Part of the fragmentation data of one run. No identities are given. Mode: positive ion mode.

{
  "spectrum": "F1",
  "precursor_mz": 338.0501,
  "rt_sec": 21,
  "peaks": [[338.054, 26], [285.047, 308], [283.048, 62], [232.044, 119], [230.046, 87], [196.064, 31], [194.070, 40], [179.040, 1000], [177.043, 986], [141.065, 29], [105.092, 39], [88.064, 132], [73.036, 36], [71.039, 157]]
}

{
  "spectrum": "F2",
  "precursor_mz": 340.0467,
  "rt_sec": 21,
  "peaks": [[287.040, 128], [285.050, 61], [234.040, 48], [232.044, 71], [181.037, 312], [179.040, 1000], [177.044, 364], [143.064, 24], [107.086, 28], [105.090, 39], [90.062, 50], [88.065, 136], [73.036, 82], [71.039, 160]]
}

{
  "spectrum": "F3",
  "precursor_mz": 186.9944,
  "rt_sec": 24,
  "peaks": [[186.995, 258], [123.007, 10], [112.912, 29], [112.896, 182], [104.992, 1000]]
}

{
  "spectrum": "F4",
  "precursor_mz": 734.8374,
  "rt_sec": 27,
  "peaks": [[734.841, 1000], [636.859, 609], [578.899, 282], [570.832, 437], [554.854, 719], [472.852, 473], [456.883, 797], [440.906, 123], [398.921, 219], [316.922, 247], [292.877, 783], [234.913, 123], [218.942, 303], [112.899, 179]]
}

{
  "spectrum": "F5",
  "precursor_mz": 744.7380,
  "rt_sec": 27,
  "peaks": [[744.735, 369], [646.930, 420], [646.753, 611], [646.392, 229], [564.901, 1000], [564.764, 286], [548.774, 352], [496.894, 268], [468.191, 260], [316.923, 267], [300.949, 313], [234.924, 368], [136.942, 211], [112.902, 287]]
}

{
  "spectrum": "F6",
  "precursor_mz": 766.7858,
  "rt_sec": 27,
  "peaks": [[766.787, 1000], [668.815, 323], [594.872, 133], [586.817, 410], [586.790, 99], [570.830, 474], [496.899, 91], [488.831, 491], [472.858, 415], [332.900, 118], [316.924, 135], [308.845, 149], [292.877, 600], [234.918, 154]]
}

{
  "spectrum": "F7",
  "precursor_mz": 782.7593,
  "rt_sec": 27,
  "peaks": [[782.757, 609], [733.423, 1000], [684.783, 352], [610.841, 295], [602.789, 362], [602.764, 660], [586.809, 837], [504.804, 403], [488.835, 885], [414.894, 304], [406.835, 332], [332.898, 432], [316.923, 386], [308.850, 502]]
}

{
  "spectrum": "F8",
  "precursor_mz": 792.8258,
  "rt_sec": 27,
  "peaks": [[792.835, 1000], [694.844, 271], [612.848, 588], [610.847, 211], [596.873, 427], [594.880, 274], [514.873, 275], [498.908, 257], [414.899, 272], [334.891, 218], [332.892, 198], [318.919, 274], [316.920, 501], [234.918, 286]]
}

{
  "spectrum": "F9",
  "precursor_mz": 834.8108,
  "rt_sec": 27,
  "peaks": [[834.807, 1000], [785.965, 361], [785.479, 401], [785.458, 792], [736.857, 194], [736.815, 562], [654.862, 219], [572.857, 274], [572.819, 205], [556.857, 236], [496.905, 159], [474.854, 218], [392.910, 227], [292.879, 269]]
}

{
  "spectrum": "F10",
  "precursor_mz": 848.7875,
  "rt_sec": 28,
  "peaks": [[848.787, 1000], [799.460, 691], [750.819, 686], [652.828, 203], [652.782, 148], [570.827, 259], [554.861, 167], [488.836, 112], [472.852, 415], [456.885, 131], [414.901, 103], [316.925, 203], [292.879, 446], [234.918, 115]]
}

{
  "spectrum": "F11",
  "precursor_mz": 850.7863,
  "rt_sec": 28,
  "peaks": [[850.781, 1000], [800.473, 307], [790.732, 305], [752.816, 774], [670.841, 281], [654.815, 182], [572.834, 633], [556.865, 283], [474.847, 639], [472.852, 804], [318.913, 168], [316.918, 298], [294.872, 642], [292.873, 378]]
}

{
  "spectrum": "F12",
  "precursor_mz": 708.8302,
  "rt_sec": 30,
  "peaks": [[708.824, 1000], [610.868, 265], [610.844, 674], [528.847, 395], [512.868, 632], [425.141, 199], [414.916, 394], [414.895, 350], [332.893, 607], [316.923, 205], [316.910, 115], [234.916, 357], [176.881, 86], [136.940, 248]]
}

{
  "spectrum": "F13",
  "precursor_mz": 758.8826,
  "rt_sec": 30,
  "peaks": [[698.770, 271], [594.871, 668], [578.901, 1000], [496.924, 458], [496.899, 343], [480.932, 638], [480.919, 300], [398.906, 547], [382.963, 469], [316.935, 244], [316.918, 179], [300.937, 356], [218.948, 101], [136.941, 160]]
}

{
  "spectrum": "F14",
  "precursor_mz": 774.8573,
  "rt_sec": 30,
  "peaks": [[676.857, 197], [610.853, 125], [594.887, 149], [578.900, 1000], [496.892, 393], [480.924, 249], [316.920, 404], [310.846, 44], [300.941, 256], [234.915, 154], [218.940, 280], [136.939, 114]]
}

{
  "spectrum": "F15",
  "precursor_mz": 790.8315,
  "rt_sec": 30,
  "peaks": [[790.839, 632], [741.924, 68], [741.437, 1000], [610.865, 185], [594.888, 61], [512.874, 763], [496.902, 278], [387.194, 147], [387.177, 442], [332.885, 410], [316.929, 200], [316.913, 89], [234.914, 153], [136.940, 58]]
}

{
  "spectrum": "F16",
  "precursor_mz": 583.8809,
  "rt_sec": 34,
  "peaks": [[583.878, 1000], [575.362, 108], [453.162, 27], [300.132, 44], [299.143, 78], [299.128, 11], [297.115, 96], [203.156, 37], [177.111, 26], [145.120, 39], [133.085, 37], [101.093, 26], [89.062, 46], [59.049, 30]]
}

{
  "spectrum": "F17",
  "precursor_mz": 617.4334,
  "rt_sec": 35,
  "peaks": [[617.437, 1000], [615.457, 27], [608.914, 54], [581.259, 47], [535.189, 26], [516.391, 25], [455.163, 29], [453.169, 620], [425.140, 205], [409.158, 61], [299.140, 54], [203.166, 47], [177.110, 35], [133.084, 64]]
}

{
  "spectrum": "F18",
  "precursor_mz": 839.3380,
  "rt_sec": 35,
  "peaks": [[839.341, 105], [453.168, 1000], [425.136, 283]]
}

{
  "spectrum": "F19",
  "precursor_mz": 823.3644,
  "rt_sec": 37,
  "peaks": [[823.366, 193], [453.172, 66], [437.192, 1000], [435.795, 10], [415.218, 18], [409.160, 222]]
}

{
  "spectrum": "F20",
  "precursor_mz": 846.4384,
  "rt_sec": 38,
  "peaks": [[846.441, 152], [432.238, 398], [415.211, 1000], [397.200, 18], [295.118, 17], [281.139, 74], [135.081, 33], [119.086, 112]]
}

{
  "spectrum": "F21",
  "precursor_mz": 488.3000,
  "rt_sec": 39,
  "peaks": [[488.302, 1000], [471.357, 214], [415.213, 321], [135.081, 23], [119.084, 21], [74.098, 243]]
}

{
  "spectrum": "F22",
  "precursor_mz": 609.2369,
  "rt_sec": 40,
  "peaks": [[609.237, 352], [453.171, 15], [324.103, 20], [195.036, 1000], [152.988, 20], [134.979, 15], [116.967, 71]]
}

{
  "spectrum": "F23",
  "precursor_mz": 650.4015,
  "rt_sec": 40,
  "peaks": [[650.408, 1000], [456.176, 133], [455.170, 15], [454.172, 58], [453.165, 29], [437.201, 64], [432.238, 128], [415.213, 273], [415.189, 14], [236.153, 11], [219.174, 368], [119.086, 55], [105.074, 21], [89.057, 6]]
}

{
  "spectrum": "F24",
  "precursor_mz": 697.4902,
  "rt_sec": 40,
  "peaks": [[697.483, 1000], [455.169, 125], [454.149, 44], [453.170, 675], [437.210, 14], [437.186, 130], [416.228, 14], [283.195, 23], [120.085, 8], [119.082, 15]]
}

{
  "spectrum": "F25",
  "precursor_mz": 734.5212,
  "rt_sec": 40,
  "peaks": [[734.522, 1000], [717.521, 20], [717.500, 20], [456.172, 32], [455.175, 16], [454.169, 124], [453.181, 65], [453.161, 43], [437.190, 21], [432.244, 16], [415.213, 88], [159.141, 25], [145.120, 12], [89.058, 12]]
}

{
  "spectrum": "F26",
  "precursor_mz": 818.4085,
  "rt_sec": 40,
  "peaks": [[818.415, 155], [432.238, 483], [415.212, 1000], [404.206, 105], [397.203, 18], [387.182, 223], [281.140, 77], [281.099, 17], [267.121, 15], [135.080, 24], [121.065, 15], [119.086, 104]]
}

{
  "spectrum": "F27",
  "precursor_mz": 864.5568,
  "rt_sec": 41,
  "peaks": [[847.579, 229], [454.180, 112], [453.166, 326], [450.235, 334], [449.246, 111], [434.237, 109], [433.237, 382], [432.242, 1000], [417.207, 232], [416.221, 839], [415.212, 873], [415.194, 205], [145.119, 137], [119.086, 191]]
}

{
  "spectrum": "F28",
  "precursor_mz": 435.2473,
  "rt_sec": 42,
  "peaks": [[435.247, 187], [418.221, 1000], [417.217, 66], [400.215, 36], [284.146, 50], [283.145, 51], [282.143, 29], [137.089, 44], [136.085, 101], [135.081, 88], [121.094, 73], [120.090, 226], [119.086, 272], [107.086, 30]]
}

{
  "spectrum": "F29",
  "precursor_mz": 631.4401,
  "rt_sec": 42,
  "peaks": [[631.449, 401], [622.944, 10], [622.923, 34], [614.450, 10], [571.126, 13], [453.165, 43], [437.192, 1000], [435.777, 22], [217.110, 10], [191.130, 21], [145.124, 27], [133.086, 27], [103.079, 12], [89.062, 16]]
}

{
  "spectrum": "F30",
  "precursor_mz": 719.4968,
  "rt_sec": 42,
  "peaks": [[719.506, 1000], [702.365, 78], [504.311, 44], [453.167, 513], [437.191, 146], [425.131, 40], [417.221, 45], [416.214, 80], [415.214, 75], [351.238, 27], [288.158, 72], [287.146, 174], [286.146, 155], [177.114, 39]]
}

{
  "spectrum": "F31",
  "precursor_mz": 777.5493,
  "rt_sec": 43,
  "peaks": [[777.541, 1000], [455.199, 52], [455.177, 86], [454.170, 146], [453.169, 352], [437.212, 17], [432.221, 50], [416.204, 66], [415.214, 33], [363.226, 138], [177.110, 32], [145.119, 10]]
}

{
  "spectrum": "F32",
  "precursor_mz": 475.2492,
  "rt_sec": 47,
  "peaks": [[458.223, 91], [430.231, 132], [177.129, 85], [120.087, 187], [119.087, 230], [81.034, 38], [60.067, 82], [59.062, 1000]]
}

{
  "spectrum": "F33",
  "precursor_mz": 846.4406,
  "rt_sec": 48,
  "peaks": [[846.439, 108], [432.237, 319], [415.211, 1000], [397.201, 12], [295.117, 13], [281.139, 58], [135.080, 24], [119.086, 93]]
}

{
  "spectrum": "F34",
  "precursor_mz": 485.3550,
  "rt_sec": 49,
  "peaks": [[485.358, 1000], [476.842, 594], [450.369, 65], [450.339, 52], [432.356, 51], [343.102, 56], [314.743, 65], [203.162, 101], [159.140, 79], [145.123, 76], [133.086, 59], [103.078, 78], [89.062, 54], [59.052, 55]]
}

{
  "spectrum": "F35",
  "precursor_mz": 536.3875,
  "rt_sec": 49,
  "peaks": [[536.393, 1000], [527.878, 207], [519.231, 203], [519.186, 38], [519.127, 48], [476.164, 46], [454.171, 686], [453.184, 72], [453.170, 55], [395.104, 120], [281.057, 113], [217.181, 56], [145.122, 57], [133.088, 65]]
}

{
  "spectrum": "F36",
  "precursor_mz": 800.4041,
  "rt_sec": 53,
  "peaks": [[800.413, 174], [791.551, 20], [783.391, 27], [454.171, 17], [432.236, 344], [415.210, 1000], [386.209, 334], [369.182, 562], [313.120, 134], [295.117, 29], [281.137, 67], [135.082, 46], [133.087, 19], [119.087, 119]]
}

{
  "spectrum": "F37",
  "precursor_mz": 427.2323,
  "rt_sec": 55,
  "peaks": [[427.235, 1000], [418.796, 15], [410.321, 143], [410.281, 26], [410.184, 11], [409.331, 38], [391.324, 26], [283.173, 28], [276.223, 12], [195.038, 8], [174.154, 10], [119.085, 8], [59.091, 10], [59.063, 377]]
}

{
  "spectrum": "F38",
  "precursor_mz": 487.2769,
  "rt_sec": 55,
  "peaks": [[487.281, 1000], [485.745, 31], [427.147, 37], [119.083, 8], [100.117, 11], [73.077, 33], [59.062, 151]]
}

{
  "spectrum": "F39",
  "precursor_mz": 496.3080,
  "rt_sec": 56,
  "peaks": [[496.304, 1000], [479.379, 31], [478.317, 25], [461.359, 19], [437.183, 30], [437.174, 12], [397.204, 11], [283.184, 53], [184.074, 12], [177.118, 8], [119.088, 14], [119.083, 17], [100.113, 158], [83.088, 17]]
}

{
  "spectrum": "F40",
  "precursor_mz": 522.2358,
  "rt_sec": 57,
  "peaks": [[522.239, 157], [513.369, 15], [505.217, 70], [466.177, 13], [449.149, 1000], [393.086, 419], [337.025, 107], [260.992, 52]]
}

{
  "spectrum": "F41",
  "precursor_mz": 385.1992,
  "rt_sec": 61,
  "peaks": [[367.328, 29], [367.171, 73], [325.172, 27], [251.126, 461], [235.143, 70], [159.118, 38], [151.078, 19], [133.064, 1000], [130.050, 48], [119.091, 17], [119.084, 25], [107.088, 31], [105.074, 58], [59.064, 70]]
}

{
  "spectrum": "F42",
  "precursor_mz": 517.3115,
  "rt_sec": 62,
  "peaks": [[517.306, 1000], [435.158, 70], [133.066, 19], [103.091, 68], [59.074, 26], [59.069, 50], [59.062, 39]]
}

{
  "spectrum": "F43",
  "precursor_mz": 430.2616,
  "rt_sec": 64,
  "peaks": [[413.224, 117], [413.206, 276], [413.183, 70], [385.205, 68], [385.196, 181], [333.295, 95], [279.120, 164], [263.137, 56], [251.128, 742], [200.155, 65], [199.119, 98], [133.064, 1000], [133.029, 40], [119.086, 88]]
}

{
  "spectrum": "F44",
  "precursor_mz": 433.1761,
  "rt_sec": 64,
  "peaks": [[433.178, 54], [416.216, 1000], [415.205, 43], [398.201, 25], [282.140, 96], [281.140, 51], [147.066, 22], [136.085, 87], [135.080, 145], [134.068, 26], [133.066, 28], [120.089, 232], [119.086, 396], [107.086, 41]]
}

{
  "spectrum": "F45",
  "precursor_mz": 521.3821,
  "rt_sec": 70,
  "peaks": [[521.376, 685], [512.876, 1000], [504.228, 410], [231.227, 93], [217.184, 179], [145.128, 147], [103.075, 93], [59.063, 105], [59.053, 23]]
}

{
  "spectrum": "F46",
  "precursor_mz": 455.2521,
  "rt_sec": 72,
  "peaks": [[455.255, 995], [446.833, 98], [59.063, 1000]]
}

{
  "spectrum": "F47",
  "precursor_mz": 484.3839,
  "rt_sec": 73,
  "peaks": [[484.382, 879], [467.370, 1000], [449.364, 328], [449.325, 46], [431.352, 403], [421.366, 104], [413.335, 155], [403.356, 224], [397.205, 43], [327.199, 142], [281.236, 49], [279.233, 121], [133.084, 88], [89.062, 62]]
}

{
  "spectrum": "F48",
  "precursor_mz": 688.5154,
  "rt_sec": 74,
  "peaks": [[688.519, 1000], [671.493, 109], [671.309, 57], [653.302, 19], [494.337, 122], [494.304, 32], [476.305, 24], [333.269, 13], [274.273, 783], [184.080, 10], [173.152, 58], [161.116, 14], [59.052, 11]]
}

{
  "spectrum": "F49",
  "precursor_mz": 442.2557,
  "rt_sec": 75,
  "peaks": [[442.257, 315], [425.354, 22], [425.307, 44], [397.199, 1000], [291.118, 23], [263.127, 235], [249.189, 17], [217.123, 37], [207.099, 69], [159.117, 20], [135.081, 97], [119.085, 100], [101.020, 26], [83.050, 17]]
}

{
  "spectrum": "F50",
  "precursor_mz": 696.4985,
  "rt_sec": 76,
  "peaks": [[696.495, 1000], [203.166, 14], [191.127, 14]]
}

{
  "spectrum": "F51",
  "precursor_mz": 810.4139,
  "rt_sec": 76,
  "peaks": [[810.425, 53], [793.526, 19], [616.177, 164], [414.225, 65], [397.200, 1000], [263.126, 58], [207.099, 17], [119.086, 23]]
}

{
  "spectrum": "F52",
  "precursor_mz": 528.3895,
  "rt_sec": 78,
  "peaks": [[519.878, 844], [511.400, 1000], [510.304, 187], [493.409, 184], [493.391, 258], [475.394, 229], [475.376, 410], [457.366, 213], [429.375, 137], [415.219, 135], [387.274, 348], [339.282, 244], [279.231, 333], [205.153, 198]]
}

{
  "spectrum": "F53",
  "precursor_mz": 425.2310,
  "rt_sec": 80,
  "peaks": [[425.234, 1000], [291.159, 885], [249.109, 193], [240.150, 108], [177.135, 23], [161.134, 22], [141.091, 145], [135.079, 172], [133.067, 817], [86.035, 32], [85.032, 237], [69.075, 73], [60.084, 95]]
}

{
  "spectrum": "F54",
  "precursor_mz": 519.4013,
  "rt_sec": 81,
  "peaks": [[519.405, 1000], [502.333, 197], [449.144, 112], [393.078, 52], [389.331, 104], [323.277, 710], [195.032, 110], [191.143, 109], [184.086, 107], [104.109, 54], [83.048, 48]]
}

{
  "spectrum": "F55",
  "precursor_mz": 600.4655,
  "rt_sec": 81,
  "peaks": [[600.468, 1000], [583.439, 71], [565.456, 16], [564.235, 16], [542.322, 82], [540.228, 52], [503.192, 38], [502.317, 23], [479.191, 131], [371.245, 27], [274.267, 19], [159.140, 25], [115.112, 23], [101.066, 15]]
}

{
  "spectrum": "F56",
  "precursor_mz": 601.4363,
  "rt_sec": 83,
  "peaks": [[592.933, 671], [584.438, 1000], [541.254, 641], [498.188, 103], [481.175, 101], [480.186, 604], [219.158, 68], [191.123, 64], [173.153, 121], [159.139, 811], [115.107, 49], [103.072, 93], [89.060, 65], [59.055, 318]]
}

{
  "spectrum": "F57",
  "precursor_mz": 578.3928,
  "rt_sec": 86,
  "peaks": [[578.388, 161], [561.271, 30], [533.265, 20], [520.338, 1000], [502.330, 73], [451.163, 58], [184.073, 121], [104.108, 29]]
}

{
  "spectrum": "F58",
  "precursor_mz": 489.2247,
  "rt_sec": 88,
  "peaks": [[489.226, 1000], [472.270, 9], [416.210, 20], [250.117, 43], [249.113, 40], [231.093, 10], [135.083, 16], [134.068, 20], [133.064, 48], [120.093, 14], [119.083, 10], [105.069, 16], [59.090, 10], [59.063, 322]]
}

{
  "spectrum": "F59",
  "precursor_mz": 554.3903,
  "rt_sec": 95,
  "peaks": [[554.390, 186], [537.436, 13], [537.406, 21], [519.406, 78], [501.404, 21], [501.384, 26], [496.338, 1000], [478.335, 64], [403.358, 19], [239.172, 16], [184.074, 559], [124.999, 15]]
}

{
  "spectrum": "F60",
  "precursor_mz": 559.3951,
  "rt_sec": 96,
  "peaks": [[559.395, 1000], [542.448, 159], [542.242, 34], [542.207, 461], [524.432, 210], [506.405, 36], [500.239, 93], [500.222, 45], [486.142, 181], [393.348, 32], [373.232, 49], [279.114, 40], [184.081, 38], [59.064, 36]]
}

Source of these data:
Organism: Homo sapiens
Material: serum
Method: positive mode
Treatment: aromatase inhibitor therapy
Time: 3 months
Clinical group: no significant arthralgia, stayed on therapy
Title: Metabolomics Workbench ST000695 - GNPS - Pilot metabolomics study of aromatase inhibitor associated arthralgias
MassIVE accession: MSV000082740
